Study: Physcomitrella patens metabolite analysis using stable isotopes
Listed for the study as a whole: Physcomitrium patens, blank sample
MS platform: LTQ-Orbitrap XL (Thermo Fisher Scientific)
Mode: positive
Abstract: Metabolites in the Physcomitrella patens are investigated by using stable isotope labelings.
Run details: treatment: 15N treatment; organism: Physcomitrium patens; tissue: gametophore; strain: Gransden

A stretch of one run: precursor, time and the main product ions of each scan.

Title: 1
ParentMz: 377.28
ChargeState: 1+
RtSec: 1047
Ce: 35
ms2:
  - [317.21, 999]
  - [289.29, 44]
  - [247.20, 105]

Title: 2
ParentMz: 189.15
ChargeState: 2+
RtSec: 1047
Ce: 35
ms2:
  - [319.39, 52]
  - [318.37, 38]
  - [317.25, 103]
  - [305.34, 38]
  - [290.17, 47]
  - [289.23, 245]
  - [276.24, 170]
  - [275.23, 999]
  - [219.23, 49]
  - [148.10, 41]
  - [147.02, 533]
  - [145.13, 66]
  - [59.99, 173]
  - [59.01, 206]

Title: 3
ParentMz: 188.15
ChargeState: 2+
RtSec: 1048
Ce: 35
ms2:
  - [316.27, 64]
  - [315.24, 43]
  - [303.30, 41]
  - [288.24, 98]
  - [287.24, 78]
  - [275.29, 103]
  - [274.25, 588]
  - [273.21, 470]
  - [272.13, 153]
  - [146.07, 999]
  - [144.16, 94]
  - [60.05, 152]
  - [59.02, 230]
  - [58.00, 56]

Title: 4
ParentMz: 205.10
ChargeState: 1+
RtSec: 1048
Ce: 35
ms2:
  - [188.07, 999]

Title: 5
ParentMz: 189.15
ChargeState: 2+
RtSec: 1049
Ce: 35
ms2:
  - [317.28, 78]
  - [289.26, 83]
  - [276.30, 175]
  - [275.20, 999]
  - [274.33, 367]
  - [273.25, 301]
  - [272.27, 99]
  - [148.12, 61]
  - [147.05, 707]
  - [146.05, 513]
  - [145.09, 87]
  - [144.13, 56]
  - [60.00, 255]
  - [59.05, 252]

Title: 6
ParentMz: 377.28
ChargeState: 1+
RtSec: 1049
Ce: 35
ms2:
  - [317.16, 999]
  - [289.33, 35]
  - [247.24, 49]

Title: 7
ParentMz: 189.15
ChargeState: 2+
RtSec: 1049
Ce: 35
ms2:
  - [319.38, 21]
  - [317.33, 49]
  - [305.24, 27]
  - [289.31, 79]
  - [276.28, 200]
  - [275.20, 999]
  - [219.30, 31]
  - [148.13, 42]
  - [147.05, 652]
  - [145.05, 78]
  - [61.13, 22]
  - [60.13, 159]
  - [59.02, 147]

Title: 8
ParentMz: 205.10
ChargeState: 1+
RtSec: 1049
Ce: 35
ms2:
  - [188.22, 999]

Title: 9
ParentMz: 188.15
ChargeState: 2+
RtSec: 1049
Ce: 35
ms2:
  - [316.37, 24]
  - [304.36, 23]
  - [288.26, 26]
  - [275.27, 87]
  - [274.20, 441]
  - [273.22, 389]
  - [272.20, 130]
  - [217.40, 21]
  - [170.09, 29]
  - [146.04, 999]
  - [144.15, 120]
  - [60.01, 121]
  - [59.04, 132]
  - [58.05, 48]

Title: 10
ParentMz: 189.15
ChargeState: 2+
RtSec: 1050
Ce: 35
ms2:
  - [317.27, 51]
  - [289.22, 38]
  - [276.30, 175]
  - [275.25, 949]
  - [274.22, 338]
  - [273.22, 245]
  - [272.29, 102]
  - [148.18, 51]
  - [147.07, 999]
  - [146.05, 648]
  - [145.08, 91]
  - [144.09, 84]
  - [60.09, 210]
  - [59.03, 193]

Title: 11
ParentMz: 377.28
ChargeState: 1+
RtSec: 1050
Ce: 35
ms2:
  - [317.21, 999]
  - [316.52, 96]
  - [289.39, 33]
  - [247.20, 31]

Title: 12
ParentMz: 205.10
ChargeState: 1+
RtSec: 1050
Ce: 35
ms2:
  - [188.11, 999]

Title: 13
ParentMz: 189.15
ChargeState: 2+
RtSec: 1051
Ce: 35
ms2:
  - [319.23, 23]
  - [317.29, 31]
  - [305.21, 21]
  - [289.21, 35]
  - [276.22, 178]
  - [275.21, 999]
  - [219.29, 30]
  - [171.15, 34]
  - [148.09, 67]
  - [147.08, 980]
  - [145.99, 28]
  - [145.11, 102]
  - [60.03, 161]
  - [59.01, 152]

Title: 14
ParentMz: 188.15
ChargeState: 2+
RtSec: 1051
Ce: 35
ms2:
  - [275.28, 70]
  - [274.22, 353]
  - [273.25, 330]
  - [272.16, 106]
  - [170.12, 35]
  - [146.03, 999]
  - [144.07, 117]
  - [60.05, 91]
  - [59.01, 88]
  - [58.07, 38]

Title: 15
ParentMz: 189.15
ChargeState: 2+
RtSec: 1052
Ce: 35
ms2:
  - [276.15, 122]
  - [275.24, 707]
  - [274.18, 232]
  - [273.22, 182]
  - [272.21, 55]
  - [171.12, 26]
  - [170.03, 27]
  - [148.16, 71]
  - [147.02, 999]
  - [146.11, 719]
  - [145.33, 178]
  - [144.11, 81]
  - [60.01, 162]
  - [59.00, 178]

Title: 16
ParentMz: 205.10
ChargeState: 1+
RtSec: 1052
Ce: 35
ms2:
  - [188.11, 999]

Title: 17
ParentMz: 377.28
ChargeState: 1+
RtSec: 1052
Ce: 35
ms2:
  - [317.21, 999]
  - [289.27, 28]
  - [247.10, 27]

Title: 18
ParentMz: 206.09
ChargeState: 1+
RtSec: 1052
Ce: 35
ms2:
  - [189.07, 636]
  - [188.10, 999]

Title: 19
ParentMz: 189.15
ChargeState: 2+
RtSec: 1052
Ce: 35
ms2:
  - [317.31, 20]
  - [276.25, 116]
  - [275.28, 759]
  - [219.12, 30]
  - [171.10, 39]
  - [148.15, 65]
  - [147.09, 999]
  - [146.11, 36]
  - [145.08, 104]
  - [60.06, 120]
  - [59.06, 113]

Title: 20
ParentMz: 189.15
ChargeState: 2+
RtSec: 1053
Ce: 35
ms2:
  - [276.28, 94]
  - [275.18, 631]
  - [274.25, 186]
  - [273.36, 212]
  - [272.36, 49]
  - [171.19, 36]
  - [170.11, 33]
  - [148.11, 89]
  - [147.06, 999]
  - [146.10, 864]
  - [145.14, 138]
  - [144.11, 91]
  - [60.12, 140]
  - [59.02, 137]

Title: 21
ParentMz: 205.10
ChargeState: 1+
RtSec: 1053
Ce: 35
ms2:
  - [188.08, 999]

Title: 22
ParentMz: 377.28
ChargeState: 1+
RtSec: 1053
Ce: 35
ms2:
  - [317.25, 999]
  - [289.27, 35]
  - [247.23, 21]

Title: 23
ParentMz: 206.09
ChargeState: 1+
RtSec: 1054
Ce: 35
ms2:
  - [189.10, 650]
  - [188.08, 999]

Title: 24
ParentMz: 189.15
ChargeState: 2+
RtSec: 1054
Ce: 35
ms2:
  - [276.28, 111]
  - [275.17, 584]
  - [171.05, 28]
  - [148.13, 69]
  - [147.01, 999]
  - [145.08, 103]
  - [60.03, 89]
  - [58.98, 86]

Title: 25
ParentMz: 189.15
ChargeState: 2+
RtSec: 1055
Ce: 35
ms2:
  - [276.19, 64]
  - [275.23, 484]
  - [274.27, 174]
  - [273.22, 118]
  - [272.27, 37]
  - [171.07, 26]
  - [170.21, 28]
  - [148.16, 83]
  - [147.09, 999]
  - [146.03, 862]
  - [145.05, 112]
  - [144.13, 120]
  - [60.04, 110]
  - [59.03, 103]

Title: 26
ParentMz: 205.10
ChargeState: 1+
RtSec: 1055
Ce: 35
ms2:
  - [188.07, 999]

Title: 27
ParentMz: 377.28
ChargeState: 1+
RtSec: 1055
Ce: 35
ms2:
  - [317.23, 999]
  - [289.23, 28]
  - [247.27, 26]

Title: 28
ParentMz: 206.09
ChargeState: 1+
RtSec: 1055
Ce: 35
ms2:
  - [189.09, 601]
  - [188.12, 999]

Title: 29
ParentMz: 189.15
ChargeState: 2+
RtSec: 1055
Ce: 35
ms2:
  - [289.27, 22]
  - [276.19, 82]
  - [275.14, 497]
  - [171.08, 28]
  - [148.12, 58]
  - [147.03, 999]
  - [145.15, 108]
  - [60.07, 77]
  - [58.97, 70]

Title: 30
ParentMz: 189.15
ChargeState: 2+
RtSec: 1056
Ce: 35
ms2:
  - [276.21, 58]
  - [275.19, 428]
  - [274.19, 122]
  - [273.24, 121]
  - [272.24, 38]
  - [171.13, 22]
  - [170.18, 20]
  - [148.16, 81]
  - [147.07, 999]
  - [146.04, 852]
  - [145.18, 131]
  - [144.14, 101]
  - [60.12, 104]
  - [59.08, 101]

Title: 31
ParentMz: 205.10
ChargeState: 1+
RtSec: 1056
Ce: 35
ms2:
  - [188.07, 999]

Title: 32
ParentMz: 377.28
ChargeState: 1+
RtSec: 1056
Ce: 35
ms2:
  - [317.19, 999]
  - [289.39, 31]
  - [247.19, 33]

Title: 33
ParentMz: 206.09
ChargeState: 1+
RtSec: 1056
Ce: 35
ms2:
  - [189.07, 587]
  - [188.14, 999]

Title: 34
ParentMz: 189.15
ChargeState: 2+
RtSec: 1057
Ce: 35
ms2:
  - [276.29, 99]
  - [275.18, 463]
  - [171.06, 27]
  - [148.15, 57]
  - [147.00, 999]
  - [145.10, 85]
  - [60.10, 78]
  - [59.01, 72]

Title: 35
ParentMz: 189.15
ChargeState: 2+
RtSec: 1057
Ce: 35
ms2:
  - [276.30, 72]
  - [275.17, 398]
  - [274.26, 117]
  - [273.31, 106]
  - [272.23, 43]
  - [171.13, 37]
  - [170.14, 36]
  - [148.10, 76]
  - [147.11, 999]
  - [146.09, 799]
  - [145.15, 162]
  - [144.08, 96]
  - [60.08, 96]
  - [59.07, 116]

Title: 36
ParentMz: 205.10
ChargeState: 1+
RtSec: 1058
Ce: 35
ms2:
  - [188.13, 999]

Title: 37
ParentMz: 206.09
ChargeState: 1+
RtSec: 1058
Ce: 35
ms2:
  - [189.12, 552]
  - [188.14, 999]

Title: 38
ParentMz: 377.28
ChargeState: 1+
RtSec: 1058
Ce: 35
ms2:
  - [317.26, 999]
  - [289.31, 30]
  - [247.19, 34]

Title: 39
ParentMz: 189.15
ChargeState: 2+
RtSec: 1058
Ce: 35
ms2:
  - [289.20, 23]
  - [276.23, 92]
  - [275.17, 483]
  - [171.09, 29]
  - [148.14, 81]
  - [147.08, 999]
  - [146.06, 37]
  - [145.05, 126]
  - [60.01, 57]
  - [58.99, 60]

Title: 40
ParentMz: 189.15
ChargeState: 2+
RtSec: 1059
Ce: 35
ms2:
  - [289.22, 31]
  - [276.25, 71]
  - [275.22, 471]
  - [274.26, 142]
  - [273.27, 104]
  - [272.24, 43]
  - [171.12, 44]
  - [148.18, 73]
  - [147.06, 999]
  - [146.10, 791]
  - [145.08, 127]
  - [144.08, 90]
  - [60.07, 88]
  - [59.11, 99]

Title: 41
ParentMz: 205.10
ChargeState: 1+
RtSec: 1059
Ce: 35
ms2:
  - [188.11, 999]

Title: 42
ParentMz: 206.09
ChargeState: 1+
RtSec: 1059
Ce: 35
ms2:
  - [189.10, 559]
  - [188.15, 999]

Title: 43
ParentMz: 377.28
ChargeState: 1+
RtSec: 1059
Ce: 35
ms2:
  - [317.23, 999]
  - [289.37, 31]
  - [247.17, 48]

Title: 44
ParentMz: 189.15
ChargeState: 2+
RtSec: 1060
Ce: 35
ms2:
  - [317.21, 28]
  - [289.32, 42]
  - [276.28, 77]
  - [275.19, 460]
  - [274.55, 33]
  - [171.10, 33]
  - [148.07, 67]
  - [147.01, 999]
  - [145.07, 122]
  - [60.02, 72]
  - [59.02, 71]

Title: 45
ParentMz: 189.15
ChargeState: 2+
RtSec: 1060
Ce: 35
ms2:
  - [276.24, 53]
  - [275.24, 437]
  - [274.24, 133]
  - [273.28, 101]
  - [272.26, 33]
  - [171.05, 33]
  - [170.13, 24]
  - [148.09, 73]
  - [147.03, 999]
  - [146.08, 851]
  - [145.06, 127]
  - [143.98, 91]
  - [60.11, 105]
  - [59.01, 103]

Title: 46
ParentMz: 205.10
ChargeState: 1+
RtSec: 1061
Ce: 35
ms2:
  - [188.07, 999]

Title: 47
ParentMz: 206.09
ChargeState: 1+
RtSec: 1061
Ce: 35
ms2:
  - [189.10, 632]
  - [188.07, 999]

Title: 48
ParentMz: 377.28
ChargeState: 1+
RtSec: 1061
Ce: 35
ms2:
  - [317.17, 999]
  - [289.38, 32]
  - [247.22, 49]

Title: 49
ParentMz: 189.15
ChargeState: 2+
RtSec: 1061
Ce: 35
ms2:
  - [317.30, 25]
  - [305.39, 24]
  - [289.32, 37]
  - [276.25, 86]
  - [275.19, 554]
  - [171.14, 26]
  - [148.05, 66]
  - [147.02, 999]
  - [145.06, 112]
  - [60.05, 82]
  - [59.02, 89]

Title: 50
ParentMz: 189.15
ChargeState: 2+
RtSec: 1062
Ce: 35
ms2:
  - [289.30, 43]
  - [276.24, 63]
  - [275.25, 545]
  - [274.20, 218]
  - [273.24, 130]
  - [272.32, 43]
  - [171.12, 46]
  - [148.06, 72]
  - [147.05, 999]
  - [146.02, 729]
  - [145.02, 134]
  - [144.15, 67]
  - [60.07, 142]
  - [59.04, 110]

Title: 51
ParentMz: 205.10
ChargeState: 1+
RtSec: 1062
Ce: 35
ms2:
  - [188.09, 999]

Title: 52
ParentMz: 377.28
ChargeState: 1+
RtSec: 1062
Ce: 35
ms2:
  - [317.25, 999]
  - [316.40, 95]
  - [289.28, 36]
  - [247.17, 55]

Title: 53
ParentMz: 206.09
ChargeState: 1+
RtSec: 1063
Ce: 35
ms2:
  - [189.10, 623]
  - [188.07, 999]

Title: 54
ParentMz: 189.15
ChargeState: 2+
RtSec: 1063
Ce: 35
ms2:
  - [317.26, 26]
  - [289.17, 61]
  - [276.28, 100]
  - [275.19, 583]
  - [171.10, 32]
  - [148.07, 62]
  - [147.09, 999]
  - [146.09, 34]
  - [145.12, 116]
  - [60.02, 99]
  - [58.97, 75]

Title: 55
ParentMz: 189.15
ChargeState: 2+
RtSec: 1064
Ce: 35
ms2:
  - [289.23, 58]
  - [276.22, 91]
  - [275.20, 659]
  - [274.22, 169]
  - [273.36, 148]
  - [272.25, 52]
  - [171.11, 39]
  - [148.09, 71]
  - [147.07, 999]
  - [146.11, 846]
  - [145.15, 144]
  - [144.09, 72]
  - [60.04, 151]
  - [59.01, 138]

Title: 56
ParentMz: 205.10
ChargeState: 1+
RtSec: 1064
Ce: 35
ms2:
  - [188.06, 999]

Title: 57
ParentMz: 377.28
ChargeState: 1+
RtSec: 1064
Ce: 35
ms2:
  - [317.18, 999]
  - [289.27, 33]
  - [247.25, 66]

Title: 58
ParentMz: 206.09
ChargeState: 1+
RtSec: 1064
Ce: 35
ms2:
  - [189.06, 653]
  - [188.07, 999]

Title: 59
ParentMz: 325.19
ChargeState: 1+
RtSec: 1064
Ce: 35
ms2:
  - [307.10, 86]
  - [279.18, 180]
  - [265.21, 79]
  - [237.07, 999]
  - [219.21, 266]
  - [209.07, 888]
  - [183.24, 586]
  - [182.46, 85]
  - [165.00, 234]
  - [163.10, 795]
  - [162.19, 74]
  - [159.04, 153]
  - [137.05, 857]
  - [119.11, 64]

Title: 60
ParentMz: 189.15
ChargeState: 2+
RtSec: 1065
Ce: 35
ms2:
  - [317.25, 39]
  - [289.23, 44]
  - [276.22, 103]
  - [275.25, 593]
  - [274.27, 201]
  - [273.18, 152]
  - [272.33, 38]
  - [148.08, 72]
  - [147.10, 999]
  - [146.05, 859]
  - [145.08, 103]
  - [144.15, 88]
  - [60.08, 129]
  - [59.02, 138]
